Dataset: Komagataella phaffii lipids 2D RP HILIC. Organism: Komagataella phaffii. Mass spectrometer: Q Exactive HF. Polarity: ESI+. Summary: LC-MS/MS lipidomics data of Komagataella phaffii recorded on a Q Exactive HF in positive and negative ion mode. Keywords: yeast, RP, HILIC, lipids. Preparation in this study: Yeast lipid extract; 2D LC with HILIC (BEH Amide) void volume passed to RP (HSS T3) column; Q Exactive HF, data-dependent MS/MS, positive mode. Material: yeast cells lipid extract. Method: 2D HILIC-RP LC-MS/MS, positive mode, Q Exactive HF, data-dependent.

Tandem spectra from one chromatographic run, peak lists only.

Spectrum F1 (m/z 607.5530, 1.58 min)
m/z 124.843 | height 5,
m/z 194.075 | height 6,
m/z 210.185 | height 100,
m/z 227.212 | height 89,
m/z 271.706 | height 5,
m/z 304.330 | height 22,
m/z 304.370 | height 11,
m/z 347.115 | height 5,
m/z 495.267 | height 8

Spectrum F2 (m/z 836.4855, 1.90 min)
m/z 67.013 | height 2,
m/z 67.909 | height 2,
m/z 116.070 | height 10,
m/z 131.898 | height 2,
m/z 136.940 | height 4,
m/z 210.069 | height 2,
m/z 237.988 | height 100,
m/z 304.352 | height 16,
m/z 599.501 | height 3,
m/z 691.852 | height 3,
m/z 751.624 | height 4,
m/z 821.832 | height 3

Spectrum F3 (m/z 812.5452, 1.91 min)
m/z 65.022 | height 3,
m/z 81.070 | height 5,
m/z 95.086 | height 3,
m/z 116.071 | height 100,
m/z 191.853 | height 3,
m/z 237.987 | height 28,
m/z 263.237 | height 4,
m/z 273.105 | height 3,
m/z 304.342 | height 22,
m/z 428.350 | height 3,
m/z 599.503 | height 49,
m/z 749.610 | height 4

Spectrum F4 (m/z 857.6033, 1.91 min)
m/z 71.910 | height 2,
m/z 95.085 | height 3,
m/z 116.071 | height 100,
m/z 184.891 | height 2,
m/z 299.346 | height 3,
m/z 304.341 | height 16,
m/z 599.505 | height 63,
m/z 749.487 | height 3

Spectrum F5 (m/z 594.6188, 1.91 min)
m/z 60.038 | height 2,
m/z 61.959 | height 2,
m/z 84.093 | height 2,
m/z 147.924 | height 2,
m/z 239.235 | height 3,
m/z 267.268 | height 3,
m/z 295.300 | height 4,
m/z 304.345 | height 10,
m/z 413.257 | height 2,
m/z 594.618 | height 100

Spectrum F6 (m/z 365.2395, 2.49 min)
m/z 56.893 | height 4,
m/z 73.065 | height 4,
m/z 133.937 | height 4,
m/z 192.122 | height 4,
m/z 212.209 | height 38,
m/z 224.102 | height 5,
m/z 256.130 | height 100,
m/z 288.156 | height 24,
m/z 304.351 | height 8

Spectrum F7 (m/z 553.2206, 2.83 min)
m/z 58.065 | height 6,
m/z 65.013 | height 4,
m/z 105.144 | height 4,
m/z 252.946 | height 4,
m/z 296.332 | height 100,
m/z 297.335 | height 7,
m/z 300.328 | height 4,
m/z 304.343 | height 9,
m/z 348.399 | height 4,
m/z 362.379 | height 4,
m/z 534.597 | height 30

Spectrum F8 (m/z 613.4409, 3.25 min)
m/z 93.104 | height 2,
m/z 304.330 | height 9,
m/z 426.316 | height 5,
m/z 492.366 | height 6,
m/z 501.314 | height 5,
m/z 539.365 | height 5,
m/z 554.506 | height 2,
m/z 566.438 | height 20,
m/z 595.434 | height 17,
m/z 613.440 | height 100

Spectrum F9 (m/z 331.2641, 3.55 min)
m/z 57.070 | height 3,
m/z 69.084 | height 2,
m/z 113.076 | height 100,
m/z 131.087 | height 25,
m/z 149.097 | height 48,
m/z 203.192 | height 3,
m/z 212.837 | height 21,
m/z 226.885 | height 2,
m/z 227.201 | height 5,
m/z 304.334 | height 4,
m/z 304.369 | height 3,
m/z 313.255 | height 21

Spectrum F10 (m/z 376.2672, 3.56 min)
m/z 57.028 | height 4,
m/z 109.102 | height 4,
m/z 114.072 | height 100,
m/z 158.079 | height 24,
m/z 176.090 | height 7,
m/z 183.173 | height 6,
m/z 194.100 | height 19,
m/z 212.220 | height 4,
m/z 270.242 | height 8,
m/z 271.246 | height 5,
m/z 304.327 | height 5,
m/z 304.361 | height 8,
m/z 314.249 | height 6,
m/z 358.259 | height 31

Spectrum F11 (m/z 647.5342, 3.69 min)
m/z 52.916 | height 2,
m/z 57.945 | height 2,
m/z 59.003 | height 2,
m/z 71.945 | height 3,
m/z 82.934 | height 2,
m/z 140.144 | height 20,
m/z 304.338 | height 3,
m/z 423.236 | height 2,
m/z 508.396 | height 4,
m/z 517.005 | height 2,
m/z 535.407 | height 5,
m/z 637.102 | height 2,
m/z 647.534 | height 100

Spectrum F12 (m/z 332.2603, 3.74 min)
m/z 88.076 | height 5,
m/z 113.076 | height 2,
m/z 114.072 | height 100,
m/z 132.083 | height 23,
m/z 150.093 | height 50,
m/z 183.175 | height 2,
m/z 213.897 | height 7,
m/z 227.200 | height 10,
m/z 270.243 | height 9,
m/z 314.250 | height 24
